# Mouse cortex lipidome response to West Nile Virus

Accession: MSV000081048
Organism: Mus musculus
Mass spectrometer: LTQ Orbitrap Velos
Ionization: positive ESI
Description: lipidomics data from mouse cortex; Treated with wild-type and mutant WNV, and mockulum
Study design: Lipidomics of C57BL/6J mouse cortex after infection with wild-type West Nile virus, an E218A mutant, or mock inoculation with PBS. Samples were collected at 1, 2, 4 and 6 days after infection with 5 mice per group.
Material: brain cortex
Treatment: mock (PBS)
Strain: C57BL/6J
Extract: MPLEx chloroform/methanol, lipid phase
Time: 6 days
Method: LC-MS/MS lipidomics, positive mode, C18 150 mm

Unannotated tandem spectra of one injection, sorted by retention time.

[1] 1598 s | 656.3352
BEGIN PEAKS
639.6536 : 464
638.5164 : 1000
613.4608 : 399
612.4734 : 470
600.4103 : 807
597.5618 : 545
507.5093 : 442
396.2844 : 466
390.1876 : 662
345.0825 : 465
END PEAKS

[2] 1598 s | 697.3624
BEGIN PEAKS
653.3726 : 43
638.3013 : 74
637.3025 : 1000
599.4997 : 267
581.2371 : 41
577.5179 : 271
556.4081 : 44
555.4001 : 29
525.1767 : 44
120.9656 : 55
END PEAKS

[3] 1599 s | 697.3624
BEGIN PEAKS
679.5940 : 316
678.4683 : 86
654.3091 : 146
639.5258 : 85
637.4019 : 373
599.4950 : 1000
577.5906 : 210
574.4257 : 74
573.6638 : 81
556.4673 : 169
END PEAKS

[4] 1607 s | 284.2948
BEGIN PEAKS
267.2241 : 872
266.2623 : 1000
265.2610 : 43
249.2246 : 460
248.2483 : 599
247.3033 : 59
213.1579 : 49
192.1411 : 40
164.1430 : 36
143.1116 : 36
END PEAKS

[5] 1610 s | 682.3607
BEGIN PEAKS
637.2990 : 1000
581.2336 : 206
525.1744 : 69
393.0870 : 52
378.2447 : 31
377.2416 : 136
353.1882 : 50
327.2263 : 46
153.0604 : 20
114.0512 : 21
END PEAKS

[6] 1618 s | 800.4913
BEGIN PEAKS
739.3803 : 490
659.4128 : 305
562.3484 : 290
395.3142 : 323
341.3036 : 339
233.0829 : 171
221.0831 : 1000
204.0565 : 203
184.0726 : 690
124.0751 : 277
END PEAKS

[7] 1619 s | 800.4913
BEGIN PEAKS
783.4690 : 80
782.4984 : 1000
757.4249 : 110
742.7059 : 30
741.6041 : 62
713.4697 : 32
677.5848 : 33
659.4880 : 64
562.4184 : 502
221.0557 : 44
END PEAKS

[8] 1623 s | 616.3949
BEGIN PEAKS
598.6068 : 707
589.1671 : 283
405.8549 : 159
392.3091 : 1000
348.1606 : 139
340.3815 : 134
321.1777 : 152
END PEAKS

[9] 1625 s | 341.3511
BEGIN PEAKS
326.2528 : 126
323.2216 : 1000
305.2719 : 279
299.1928 : 129
285.3354 : 738
269.2817 : 648
261.2722 : 128
255.1730 : 162
212.2396 : 176
151.1114 : 182
END PEAKS

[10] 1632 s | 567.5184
BEGIN PEAKS
549.4408 : 211
522.5549 : 38
509.5407 : 45
508.9361 : 25
507.3424 : 31
504.4801 : 21
491.5025 : 257
426.4301 : 73
286.1848 : 1000
228.2070 : 23
END PEAKS

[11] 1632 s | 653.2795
BEGIN PEAKS
653.2805 : 754
597.2187 : 1000
541.1564 : 351
409.0626 : 62
385.1589 : 41
329.0963 : 100
END PEAKS

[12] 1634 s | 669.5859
BEGIN PEAKS
651.4446 : 777
625.0148 : 452
614.2716 : 287
613.1583 : 1000
583.3450 : 277
546.3375 : 439
516.4996 : 594
404.1965 : 354
385.1146 : 454
313.1639 : 634
END PEAKS

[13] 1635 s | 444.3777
BEGIN PEAKS
428.2967 : 169
427.4432 : 831
426.3969 : 1000
399.3702 : 603
398.3235 : 120
387.3480 : 122
385.2257 : 108
346.2718 : 156
328.1346 : 186
313.3883 : 150
END PEAKS

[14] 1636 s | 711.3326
BEGIN PEAKS
694.6770 : 659
692.6714 : 842
679.5935 : 522
625.6022 : 693
612.7639 : 1000
576.9870 : 558
526.2522 : 465
493.5973 : 450
441.2522 : 533
184.0137 : 550
END PEAKS

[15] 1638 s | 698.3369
BEGIN PEAKS
654.2840 : 792
653.2783 : 53
598.2219 : 1000
597.2181 : 213
542.1589 : 342
541.1559 : 143
410.0650 : 31
409.0638 : 40
330.0988 : 48
329.0966 : 66
END PEAKS

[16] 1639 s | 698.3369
BEGIN PEAKS
681.4675 : 100
680.5904 : 136
654.4042 : 1000
601.6804 : 216
600.5584 : 340
579.8533 : 125
578.7883 : 80
558.5658 : 103
431.2700 : 100
394.0509 : 86
END PEAKS

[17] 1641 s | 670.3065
BEGIN PEAKS
654.4263 : 352
653.3106 : 1000
612.5135 : 300
611.4595 : 340
572.5142 : 436
356.4167 : 276
351.2527 : 262
341.2624 : 763
298.2586 : 462
200.1424 : 263
END PEAKS

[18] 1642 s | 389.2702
BEGIN PEAKS
373.0289 : 54
372.2290 : 1000
306.2048 : 464
250.2729 : 43
206.0455 : 332
186.2012 : 28
184.1758 : 74
170.1073 : 124
END PEAKS

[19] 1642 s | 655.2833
BEGIN PEAKS
655.2833 : 447
599.2200 : 1000
598.2214 : 146
543.1564 : 487
542.1584 : 148
411.0616 : 83
410.0645 : 48
331.0926 : 81
330.0996 : 67
329.0958 : 42
END PEAKS

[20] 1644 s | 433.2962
BEGIN PEAKS
416.2724 : 51
415.2723 : 1000
322.8828 : 98
320.8831 : 114
318.8587 : 21
233.1073 : 43
END PEAKS

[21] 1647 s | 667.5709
BEGIN PEAKS
659.3559 : 319
631.4988 : 1000
624.8973 : 391
611.4679 : 978
596.7042 : 393
585.5257 : 493
581.2264 : 318
556.6361 : 350
541.5433 : 326
309.2075 : 346
END PEAKS

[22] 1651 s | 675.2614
BEGIN PEAKS
631.2646 : 27
408.1945 : 100
407.1777 : 1000
END PEAKS

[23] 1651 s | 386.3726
BEGIN PEAKS
369.2791 : 337
368.3378 : 1000
325.3276 : 401
312.2446 : 353
173.8229 : 344
169.8638 : 393
109.1004 : 289
109.0649 : 578
97.0648 : 745
95.0851 : 361
END PEAKS

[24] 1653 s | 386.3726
BEGIN PEAKS
351.3841 : 474
341.1742 : 416
331.1624 : 469
330.2137 : 1000
326.3216 : 678
323.2263 : 931
297.2917 : 376
237.1647 : 356
220.1499 : 392
105.0788 : 354
END PEAKS

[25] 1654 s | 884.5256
BEGIN PEAKS
867.8176 : 71
866.6007 : 608
848.5946 : 208
841.5751 : 61
825.7163 : 148
797.5675 : 1000
743.7152 : 72
717.6193 : 78
699.5833 : 368
681.6666 : 67
END PEAKS

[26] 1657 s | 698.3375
BEGIN PEAKS
653.2811 : 815
597.2189 : 1000
541.1564 : 355
409.0643 : 48
385.1574 : 33
369.1838 : 28
329.0957 : 69
191.1428 : 31
99.0260 : 24
END PEAKS

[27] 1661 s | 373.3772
BEGIN PEAKS
357.1364 : 1000
341.1793 : 51
340.1751 : 76
298.1281 : 49
287.0050 : 62
199.0616 : 44
187.0956 : 115
128.9528 : 37
111.0437 : 58
101.0597 : 33
END PEAKS

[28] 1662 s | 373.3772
BEGIN PEAKS
357.1032 : 782
355.3112 : 1000
337.4103 : 178
327.9422 : 323
314.9426 : 119
313.1805 : 339
284.1913 : 124
273.1250 : 114
191.1084 : 159
186.9980 : 326
END PEAKS

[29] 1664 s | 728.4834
BEGIN PEAKS
710.4972 : 178
685.4374 : 711
684.5470 : 126
605.4742 : 395
604.5696 : 142
587.5195 : 112
504.3710 : 112
365.2285 : 87
225.1057 : 88
184.0172 : 1000
END PEAKS

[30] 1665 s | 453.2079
BEGIN PEAKS
436.4500 : 133
435.4234 : 435
417.4771 : 80
411.3364 : 123
408.2697 : 1000
407.2343 : 197
335.3835 : 133
325.3562 : 428
323.2441 : 75
278.1882 : 284
END PEAKS

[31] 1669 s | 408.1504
BEGIN PEAKS
391.3549 : 436
390.3638 : 605
389.3790 : 490
374.2203 : 621
363.3903 : 362
344.2040 : 367
342.2292 : 692
312.2365 : 1000
310.3545 : 570
278.2125 : 600
END PEAKS

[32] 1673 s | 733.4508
BEGIN PEAKS
680.8354 : 56
672.8579 : 68
409.6790 : 64
191.1422 : 224
185.0762 : 100
184.0727 : 1000
107.9985 : 62
92.0080 : 59
END PEAKS

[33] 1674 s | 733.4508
BEGIN PEAKS
726.7917 : 820
715.5052 : 827
714.6521 : 740
701.6776 : 406
690.5846 : 1000
592.9266 : 461
591.4412 : 665
445.0402 : 426
227.2542 : 519
183.9889 : 487
END PEAKS

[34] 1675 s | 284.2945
BEGIN PEAKS
267.2558 : 311
266.2461 : 1000
249.2448 : 158
248.2548 : 532
213.2042 : 30
199.2465 : 33
185.1846 : 27
178.1517 : 32
164.1248 : 30
142.0982 : 25
END PEAKS

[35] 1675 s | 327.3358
BEGIN PEAKS
310.2735 : 125
309.2763 : 269
281.3455 : 479
268.8871 : 86
251.0200 : 1000
246.1935 : 48
239.1508 : 60
230.1950 : 70
174.9845 : 98
133.0966 : 110
END PEAKS

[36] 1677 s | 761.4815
BEGIN PEAKS
452.2170 : 42
207.1376 : 305
191.1427 : 1000
189.1275 : 27
185.0765 : 64
184.0730 : 702
165.0901 : 33
151.0751 : 343
149.0959 : 37
135.0800 : 96
END PEAKS

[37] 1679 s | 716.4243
BEGIN PEAKS
660.3806 : 490
659.5184 : 108
604.2736 : 203
548.1948 : 570
508.3843 : 72
410.1599 : 1000
285.1506 : 68
207.0409 : 756
191.1131 : 93
151.0057 : 54
END PEAKS

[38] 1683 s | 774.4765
BEGIN PEAKS
756.6528 : 1000
738.5651 : 81
731.1735 : 152
687.6580 : 90
676.6062 : 160
674.4535 : 131
633.6434 : 147
496.5193 : 81
364.2950 : 81
184.0317 : 249
END PEAKS

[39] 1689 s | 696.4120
BEGIN PEAKS
678.5648 : 158
651.4672 : 1000
640.3422 : 47
636.6553 : 44
598.5092 : 74
555.4738 : 92
547.6128 : 82
529.4623 : 44
496.4147 : 38
412.2349 : 60
END PEAKS

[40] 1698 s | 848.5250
BEGIN PEAKS
830.5341 : 1000
707.6091 : 500
704.5190 : 169
694.5352 : 275
674.3585 : 169
663.5242 : 289
656.5405 : 188
577.4598 : 202
571.3855 : 319
533.4883 : 262
END PEAKS

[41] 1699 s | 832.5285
BEGIN PEAKS
745.4694 : 60
463.2173 : 51
395.3132 : 66
341.3040 : 206
255.1732 : 34
186.0777 : 43
185.0765 : 114
184.0729 : 1000
124.9996 : 46
95.0855 : 33
END PEAKS

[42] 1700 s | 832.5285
BEGIN PEAKS
815.5879 : 46
814.5262 : 1000
796.6377 : 83
789.5209 : 126
773.5251 : 110
745.4757 : 165
691.5405 : 372
673.6494 : 118
341.3267 : 52
184.0106 : 74
END PEAKS

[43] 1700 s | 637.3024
BEGIN PEAKS
637.3029 : 336
581.2407 : 1000
525.1785 : 497
469.1131 : 70
393.0850 : 245
337.0228 : 148
239.0460 : 25
147.1165 : 31
END PEAKS

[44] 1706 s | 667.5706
BEGIN PEAKS
649.5747 : 1000
611.7571 : 281
526.3769 : 488
484.5044 : 297
448.5049 : 417
401.3826 : 362
399.2226 : 473
377.4342 : 332
308.1733 : 310
189.0854 : 379
END PEAKS

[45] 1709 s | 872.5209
BEGIN PEAKS
872.5308 : 482
854.6002 : 1000
836.5840 : 199
829.5465 : 102
785.5343 : 475
760.6494 : 128
731.6646 : 513
713.5543 : 107
687.6887 : 114
637.5154 : 308
END PEAKS

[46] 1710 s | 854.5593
BEGIN PEAKS
854.5566 : 232
836.6226 : 1000
818.6317 : 135
811.6053 : 103
795.5111 : 309
766.6962 : 80
752.6322 : 79
713.5343 : 130
496.3911 : 87
184.1351 : 104
END PEAKS

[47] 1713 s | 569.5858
BEGIN PEAKS
286.3007 : 471
285.2972 : 1000
284.2942 : 475
125.8439 : 45
109.1259 : 46
100.1391 : 39
END PEAKS

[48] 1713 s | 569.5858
BEGIN PEAKS
286.2667 : 504
285.2930 : 1000
284.2854 : 463
END PEAKS

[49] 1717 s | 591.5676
BEGIN PEAKS
582.0278 : 94
574.4927 : 498
573.7142 : 1000
572.5083 : 83
555.8442 : 74
546.6838 : 75
531.4301 : 90
493.3247 : 71
422.4620 : 105
253.1810 : 67
END PEAKS

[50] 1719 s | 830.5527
BEGIN PEAKS
813.4336 : 22
812.5778 : 1000
794.7211 : 84
771.5435 : 53
634.3923 : 30
496.3956 : 74
362.2143 : 51
183.9449 : 163
END PEAKS

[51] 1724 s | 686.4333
BEGIN PEAKS
668.5146 : 178
630.3539 : 106
623.6297 : 123
600.7338 : 166
588.5251 : 84
580.4572 : 57
546.5235 : 246
545.4149 : 1000
496.6616 : 101
403.2213 : 81
END PEAKS

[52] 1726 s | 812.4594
BEGIN PEAKS
794.6989 : 175
794.0095 : 36
776.5573 : 27
754.2572 : 29
753.4386 : 1000
725.4825 : 44
714.6143 : 52
671.6073 : 57
524.4288 : 56
184.0858 : 57
END PEAKS

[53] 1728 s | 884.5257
BEGIN PEAKS
866.6362 : 1000
865.6362 : 561
852.6240 : 84
848.6331 : 307
847.6282 : 372
825.5565 : 96
797.4919 : 556
717.6467 : 82
699.5580 : 321
184.0667 : 164
END PEAKS

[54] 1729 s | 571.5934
BEGIN PEAKS
547.0728 : 45
401.2701 : 1000
374.1991 : 327
307.2398 : 48
287.3035 : 117
286.3006 : 119
285.2975 : 110
284.2962 : 66
184.0725 : 55
128.9531 : 117
END PEAKS

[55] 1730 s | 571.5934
BEGIN PEAKS
566.1547 : 161
562.6569 : 365
553.4174 : 1000
535.6570 : 209
505.1049 : 171
486.7162 : 194
486.0341 : 195
405.0853 : 214
313.3087 : 221
287.1989 : 220
END PEAKS

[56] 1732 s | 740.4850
BEGIN PEAKS
723.4113 : 474
722.2623 : 289
698.5112 : 529
691.7900 : 130
659.3615 : 168
643.5477 : 285
600.6091 : 145
599.6608 : 189
523.3694 : 138
184.0206 : 1000
END PEAKS

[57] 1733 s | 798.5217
BEGIN PEAKS
780.6232 : 1000
762.6183 : 267
755.4811 : 178
739.5089 : 138
700.5826 : 120
674.9438 : 136
657.4967 : 244
532.5967 : 142
522.8854 : 125
360.2585 : 98
END PEAKS

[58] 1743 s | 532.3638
BEGIN PEAKS
489.2940 : 788
487.2961 : 243
471.2823 : 102
431.2330 : 669
382.8766 : 34
375.1707 : 1000
369.3321 : 92
264.0603 : 41
213.1227 : 38
110.0596 : 103
END PEAKS

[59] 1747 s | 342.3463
BEGIN PEAKS
325.3845 : 163
324.3183 : 375
312.3020 : 86
311.3048 : 1000
297.2701 : 214
286.3241 : 130
268.3256 : 330
267.2899 : 172
250.3137 : 69
220.1211 : 72
END PEAKS

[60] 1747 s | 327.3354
BEGIN PEAKS
251.0014 : 64
233.0365 : 78
215.0685 : 109
208.9979 : 38
174.9918 : 312
166.8583 : 44
164.9204 : 79
106.8755 : 47
98.9840 : 1000
97.1017 : 50
END PEAKS

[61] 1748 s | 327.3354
BEGIN PEAKS
310.2141 : 99
309.1938 : 233
283.2580 : 36
281.2348 : 223
267.1810 : 50
263.3274 : 34
251.0300 : 1000
175.0089 : 94
169.1385 : 29
95.0274 : 34
END PEAKS

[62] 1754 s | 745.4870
BEGIN PEAKS
727.5878 : 269
726.6519 : 164
700.5836 : 1000
647.7488 : 202
644.4138 : 789
588.3979 : 194
555.3018 : 626
554.3931 : 388
410.2039 : 225
191.1136 : 411
END PEAKS

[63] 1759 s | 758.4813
BEGIN PEAKS
415.0338 : 114
359.0252 : 172
299.0605 : 257
281.0490 : 187
255.2312 : 516
227.2000 : 563
221.0847 : 102
184.0728 : 1000
149.0440 : 196
133.0859 : 146
END PEAKS

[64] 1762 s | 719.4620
BEGIN PEAKS
702.5740 : 1000
701.5863 : 130
659.6998 : 44
646.4209 : 159
645.3301 : 71
621.6058 : 163
590.4517 : 38
534.3419 : 56
282.0984 : 32
191.1474 : 71
END PEAKS

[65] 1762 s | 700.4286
BEGIN PEAKS
700.4276 : 1000
620.1843 : 35
582.0609 : 30
482.2611 : 456
379.3358 : 31
264.0945 : 315
251.0851 : 31
219.1715 : 41
191.1415 : 43
184.0729 : 274
END PEAKS

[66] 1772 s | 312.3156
BEGIN PEAKS
295.8716 : 47
295.2270 : 1000
294.2447 : 84
277.2329 : 496
276.2503 : 41
275.2462 : 44
256.2209 : 33
242.2811 : 28
227.2100 : 24
213.1851 : 29
END PEAKS

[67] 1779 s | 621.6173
BEGIN PEAKS
604.4744 : 309
603.5399 : 1000
578.2049 : 503
576.4944 : 369
561.4891 : 272
520.5452 : 279
516.6040 : 282
505.2660 : 318
351.2060 : 293
313.3887 : 273
END PEAKS

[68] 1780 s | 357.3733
BEGIN PEAKS
339.2742 : 587
315.2532 : 125
311.2625 : 237
283.1254 : 155
269.0587 : 588
267.1394 : 176
255.2256 : 177
245.1204 : 1000
133.0643 : 179
115.0110 : 342
END PEAKS

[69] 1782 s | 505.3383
BEGIN PEAKS
488.4692 : 265
487.3676 : 1000
470.3693 : 62
463.2939 : 45
460.2129 : 70
459.3235 : 52
447.2075 : 98
445.2417 : 81
444.2684 : 73
224.1444 : 58
END PEAKS

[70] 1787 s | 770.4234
BEGIN PEAKS
753.4579 : 58
752.5208 : 23
728.1067 : 31
727.4208 : 1000
647.4668 : 102
629.4529 : 148
548.3707 : 199
341.3964 : 31
223.0261 : 104
206.0200 : 30
END PEAKS

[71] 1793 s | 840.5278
BEGIN PEAKS
822.6066 : 1000
804.5679 : 128
779.5815 : 75
761.5909 : 56
699.6088 : 123
681.6315 : 47
663.6798 : 64
655.6147 : 103
341.3580 : 53
310.3708 : 48
END PEAKS

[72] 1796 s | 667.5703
BEGIN PEAKS
649.4797 : 1000
624.7483 : 397
611.3787 : 387
609.4738 : 926
607.2709 : 253
574.6073 : 268
399.1730 : 547
383.4032 : 368
379.1732 : 269
327.2057 : 388
END PEAKS

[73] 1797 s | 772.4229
BEGIN PEAKS
755.5228 : 79
754.5294 : 60
729.4490 : 1000
728.5342 : 33
674.5389 : 44
649.5632 : 119
631.4396 : 172
548.3270 : 167
225.0452 : 79
208.0776 : 42
END PEAKS

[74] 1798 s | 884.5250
BEGIN PEAKS
866.4837 : 98
797.5045 : 500
717.4484 : 81
600.2270 : 192
535.2028 : 72
508.2746 : 126
421.1939 : 184
341.3039 : 312
184.0726 : 1000
167.9791 : 122
END PEAKS

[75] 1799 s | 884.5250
BEGIN PEAKS
867.5675 : 173
866.5464 : 978
848.6458 : 140
841.5814 : 133
825.5776 : 88
797.5526 : 1000
699.6550 : 358
624.5460 : 90
600.2891 : 137
508.2805 : 119
END PEAKS

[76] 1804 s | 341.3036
BEGIN PEAKS
341.3081 : 1000
285.2584 : 461
267.2426 : 243
249.2310 : 57
137.1083 : 67
123.0736 : 75
111.1135 : 74
109.0893 : 101
95.1044 : 107
81.0974 : 61
END PEAKS

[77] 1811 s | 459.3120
BEGIN PEAKS
443.4270 : 36
442.3691 : 357
441.2975 : 1000
403.2110 : 89
388.3328 : 41
321.2378 : 38
320.3110 : 94
234.1145 : 43
233.0172 : 417
204.0438 : 176
END PEAKS

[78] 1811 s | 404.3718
BEGIN PEAKS
404.3774 : 148
387.3206 : 20
387.2645 : 80
386.3412 : 27
330.2454 : 1000
329.2417 : 186
321.2174 : 39
138.0213 : 54
137.0181 : 261
128.9532 : 21
END PEAKS

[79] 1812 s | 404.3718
BEGIN PEAKS
404.3721 : 675
387.3402 : 127
386.4286 : 141
369.3642 : 49
368.2546 : 30
344.2488 : 36
341.1078 : 54
330.2532 : 1000
329.2447 : 199
136.9558 : 119
END PEAKS

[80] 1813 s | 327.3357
BEGIN PEAKS
327.3398 : 85
251.0470 : 90
233.0355 : 183
229.0995 : 51
228.0934 : 58
215.0697 : 81
174.9921 : 225
153.0697 : 111
98.9839 : 1000
95.0850 : 58
END PEAKS

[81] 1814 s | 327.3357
BEGIN PEAKS
268.1406 : 140
253.2345 : 88
250.9613 : 1000
221.0681 : 66
212.9796 : 55
195.0700 : 41
191.1433 : 55
175.1002 : 56
139.1316 : 70
136.9972 : 154
END PEAKS

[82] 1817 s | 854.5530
BEGIN PEAKS
836.5880 : 1000
818.6320 : 138
811.1400 : 77
795.5360 : 48
636.5067 : 102
620.5153 : 92
618.4691 : 57
542.3776 : 51
496.4890 : 156
184.0558 : 190
END PEAKS

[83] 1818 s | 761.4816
BEGIN PEAKS
761.4854 : 30
219.1734 : 135
185.0766 : 102
184.0728 : 1000
124.9993 : 20
END PEAKS

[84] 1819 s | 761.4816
BEGIN PEAKS
744.5255 : 236
743.7620 : 82
742.9569 : 28
688.4703 : 157
687.6223 : 93
632.3241 : 90
576.2129 : 72
219.0666 : 1000
203.1165 : 67
183.9840 : 132
END PEAKS

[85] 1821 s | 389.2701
BEGIN PEAKS
372.2977 : 1000
306.2208 : 387
206.0117 : 284
184.2284 : 36
170.0772 : 78
END PEAKS

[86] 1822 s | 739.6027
BEGIN PEAKS
739.6119 : 1000
722.3761 : 114
721.4559 : 233
703.8379 : 93
695.8457 : 127
681.5763 : 92
680.6560 : 81
654.3788 : 109
653.4017 : 108
598.5711 : 209
END PEAKS

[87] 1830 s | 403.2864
BEGIN PEAKS
386.2776 : 1000
384.2880 : 50
366.3303 : 38
329.2956 : 71
320.2244 : 483
264.2231 : 38
206.0202 : 251
200.2102 : 39
198.2003 : 38
170.0420 : 86
END PEAKS

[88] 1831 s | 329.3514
BEGIN PEAKS
268.2620 : 53
255.1178 : 55
195.0355 : 83
187.1113 : 62
174.9917 : 73
149.1328 : 48
128.9534 : 68
123.1158 : 41
109.1012 : 60
98.9840 : 1000
END PEAKS

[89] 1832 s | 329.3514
BEGIN PEAKS
312.1430 : 166
311.1822 : 449
284.2739 : 143
283.3046 : 97
269.1872 : 124
252.9869 : 1000
250.9431 : 614
247.1537 : 125
176.9966 : 186
175.0015 : 124
END PEAKS

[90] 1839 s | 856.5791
BEGIN PEAKS
856.5752 : 416
838.5916 : 1000
820.5635 : 302
813.6409 : 62
769.4821 : 155
733.6342 : 30
715.6022 : 73
697.5964 : 26
660.5680 : 40
184.0032 : 130
END PEAKS

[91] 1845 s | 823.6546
BEGIN PEAKS
805.5443 : 988
791.5792 : 145
780.7043 : 165
765.7859 : 84
764.7285 : 200
738.5844 : 110
700.6305 : 91
682.6486 : 307
423.3150 : 779
184.0687 : 1000
END PEAKS

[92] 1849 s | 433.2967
BEGIN PEAKS
416.2381 : 50
415.3265 : 1000
322.9025 : 171
320.8976 : 196
319.0136 : 32
233.0642 : 48
210.9426 : 21
END PEAKS

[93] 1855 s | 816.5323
BEGIN PEAKS
799.6641 : 57
798.5466 : 1000
780.5691 : 165
773.4630 : 60
757.5044 : 59
737.5988 : 88
729.4777 : 120
675.5658 : 133
639.5656 : 85
631.6461 : 56
END PEAKS

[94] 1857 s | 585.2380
BEGIN PEAKS
576.5941 : 339
568.3167 : 182
567.4083 : 279
566.5509 : 122
540.5198 : 206
539.4713 : 285
522.4727 : 595
521.4299 : 1000
341.3706 : 318
294.2713 : 103
END PEAKS

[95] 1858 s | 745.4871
BEGIN PEAKS
728.6510 : 336
727.8744 : 589
726.9729 : 471
715.5948 : 184
689.5391 : 362
686.4719 : 125
671.6217 : 177
647.6627 : 628
591.3160 : 154
219.1965 : 1000
END PEAKS

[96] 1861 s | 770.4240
BEGIN PEAKS
753.4386 : 57
728.3488 : 26
727.4523 : 1000
647.4913 : 107
629.4922 : 175
548.4242 : 187
341.3027 : 32
223.0455 : 113
206.0059 : 37
END PEAKS

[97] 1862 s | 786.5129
BEGIN PEAKS
769.5811 : 101
768.5455 : 98
743.4427 : 1000
742.4531 : 73
663.4524 : 114
645.5503 : 207
564.4979 : 50
563.4594 : 68
562.4304 : 294
225.1126 : 52
END PEAKS

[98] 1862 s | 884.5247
BEGIN PEAKS
866.4984 : 45
797.5068 : 424
600.2293 : 53
513.2288 : 53
508.2704 : 69
465.2379 : 44
341.3039 : 380
185.0767 : 46
184.0729 : 1000
155.0110 : 46
END PEAKS

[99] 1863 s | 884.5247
BEGIN PEAKS
867.5870 : 58
866.5532 : 1000
848.6230 : 150
825.5503 : 61
797.6643 : 629
796.4907 : 112
699.6360 : 352
681.6445 : 80
650.4444 : 56
600.4046 : 65
END PEAKS

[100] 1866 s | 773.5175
BEGIN PEAKS
756.5842 : 296
755.7078 : 58
730.4266 : 1000
729.6633 : 149
675.6273 : 45
650.4962 : 128
632.5205 : 187
549.3853 : 120
548.4646 : 78
225.0241 : 63
END PEAKS
